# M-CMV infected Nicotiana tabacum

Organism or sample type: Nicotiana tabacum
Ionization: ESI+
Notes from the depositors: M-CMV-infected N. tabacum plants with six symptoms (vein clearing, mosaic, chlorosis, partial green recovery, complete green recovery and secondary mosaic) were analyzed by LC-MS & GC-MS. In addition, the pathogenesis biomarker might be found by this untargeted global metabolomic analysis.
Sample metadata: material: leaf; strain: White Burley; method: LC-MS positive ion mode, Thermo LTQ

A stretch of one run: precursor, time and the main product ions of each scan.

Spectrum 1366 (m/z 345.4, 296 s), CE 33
strong (>30%): 327.2
medium (5-30%): 326.2 309.2 291.3 303.4 211.3 328.3 261.3 298.0 299.1 253.9 285.4 312.9 228.6
weak (<5%): 287.2 336.3 222.2 284.4

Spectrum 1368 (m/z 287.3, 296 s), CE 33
strong (>30%): 270.4 268.4 269.4
medium (5-30%): 229.3 226.3 105.9 102.0 199.1 227.2 88.0 203.2 244.3 213.3
weak (<5%): 173.2 243.2 187.0 163.2 159.0

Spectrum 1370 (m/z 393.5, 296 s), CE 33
strong (>30%): 361.4
medium (5-30%): 362.3

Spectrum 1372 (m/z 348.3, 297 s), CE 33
strong (>30%): 213.0
medium (5-30%): 295.3 195.1 312.9 173.0
weak (<5%): 155.1

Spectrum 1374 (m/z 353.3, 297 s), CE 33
strong (>30%): 335.2
medium (5-30%): 235.2 336.4 253.2 317.3 325.2
weak (<5%): 254.3 326.3 236.2 318.2

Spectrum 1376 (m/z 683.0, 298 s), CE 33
strong (>30%): 353.3 335.4 665.6
medium (5-30%): 565.3 317.4 371.0 521.6 352.6 647.6 370.1 664.4 375.4 455.4 235.2 663.5 351.3 529.5 521.0

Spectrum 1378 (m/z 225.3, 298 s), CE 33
strong (>30%): 99.9
medium (5-30%): 207.2 143.0 100.9
weak (<5%): 83.0

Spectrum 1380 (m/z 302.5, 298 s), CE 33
strong (>30%): 284.3
medium (5-30%): 285.4 106.0 102.0
weak (<5%): 258.4 87.9

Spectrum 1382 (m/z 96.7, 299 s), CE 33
strong (>30%): 95.9 96.8

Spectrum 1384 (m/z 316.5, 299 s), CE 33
strong (>30%): 105.9 298.4
medium (5-30%): 299.4
weak (<5%): 107.0 280.4 135.0 272.1

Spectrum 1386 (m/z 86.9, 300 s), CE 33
strong (>30%): 86.8
weak (<5%): 69.0

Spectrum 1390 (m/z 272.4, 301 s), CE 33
strong (>30%): 254.4 255.4
medium (5-30%): 85.0 253.2 215.0 227.2 135.0 239.3 134.1 237.3 201.2 204.9
weak (<5%): 175.1 187.3 229.2 211.1 194.4 235.3

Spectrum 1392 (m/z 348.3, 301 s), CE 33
strong (>30%): 329.2 172.9 295.2
medium (5-30%): 330.3 313.2 155.0 331.2 311.4 312.5 213.0
weak (<5%): 195.1 277.4 166.0 315.3 285.5 190.3 261.3

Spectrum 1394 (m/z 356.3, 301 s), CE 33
strong (>30%): 197.1 338.2
medium (5-30%): 337.5 321.2 303.4 195.2 325.3 161.1
weak (<5%): 320.5 339.3 302.7 285.3 221.3 319.4

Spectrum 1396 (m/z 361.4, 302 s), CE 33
strong (>30%): 219.1 343.4
medium (5-30%): 153.0 344.4 220.2 342.8 298.4 293.2
weak (<5%): 312.3 283.3 302.3 315.3 325.2 340.6 121.0 173.0 275.3 301.6

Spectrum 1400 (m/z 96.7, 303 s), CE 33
strong (>30%): 95.8
medium (5-30%): 97.0

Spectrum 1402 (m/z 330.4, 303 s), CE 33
strong (>30%): 312.4
medium (5-30%): 313.4 106.0 286.4
weak (<5%): 102.0 294.3

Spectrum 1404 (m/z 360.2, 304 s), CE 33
strong (>30%): 153.0 275.2 293.3 227.1 219.0 307.3 325.0
medium (5-30%): 343.4 172.9 121.1 342.7 341.4 292.7 155.2
weak (<5%): 123.1 306.7 257.1

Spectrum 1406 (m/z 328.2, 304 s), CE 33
strong (>30%): 293.2 275.2
weak (<5%): 257.3 310.2

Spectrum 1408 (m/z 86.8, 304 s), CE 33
strong (>30%): 86.9 85.9

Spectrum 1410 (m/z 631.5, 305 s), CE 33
strong (>30%): 469.3
medium (5-30%): 470.3
weak (<5%): 381.3

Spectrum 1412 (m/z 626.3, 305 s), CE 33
strong (>30%): 429.2
medium (5-30%): 428.4 341.0 239.1
weak (<5%): 253.2 464.3 340.2

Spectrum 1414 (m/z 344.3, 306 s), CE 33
strong (>30%): 327.2
medium (5-30%): 309.1 283.3

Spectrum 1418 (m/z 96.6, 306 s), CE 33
strong (>30%): 95.8 97.0

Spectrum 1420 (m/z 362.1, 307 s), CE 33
strong (>30%): 155.1 227.2
medium (5-30%): 343.3 295.3 172.9 344.3 342.7 309.2 303.2 315.1 345.4 317.4
weak (<5%): 289.4 329.3 325.4 123.1 223.3 277.3

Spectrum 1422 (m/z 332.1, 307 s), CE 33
strong (>30%): 314.9
medium (5-30%): 149.0
weak (<5%): 313.4

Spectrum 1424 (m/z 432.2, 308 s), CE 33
strong (>30%): 415.2
weak (<5%): 397.5

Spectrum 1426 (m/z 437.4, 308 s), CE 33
strong (>30%): 303.3
medium (5-30%): 419.1 304.3 407.4
weak (<5%): 209.1 408.5 377.4

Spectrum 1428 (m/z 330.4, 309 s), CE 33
strong (>30%): 295.2
weak (<5%): 277.3 276.4 312.3

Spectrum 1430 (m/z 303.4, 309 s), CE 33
strong (>30%): 285.2
medium (5-30%): 267.3 227.3 257.3 245.3 163.1 243.2 161.0 175.2
weak (<5%): 229.3 164.9 205.1 203.1 181.2 177.1 179.2 201.2 121.0
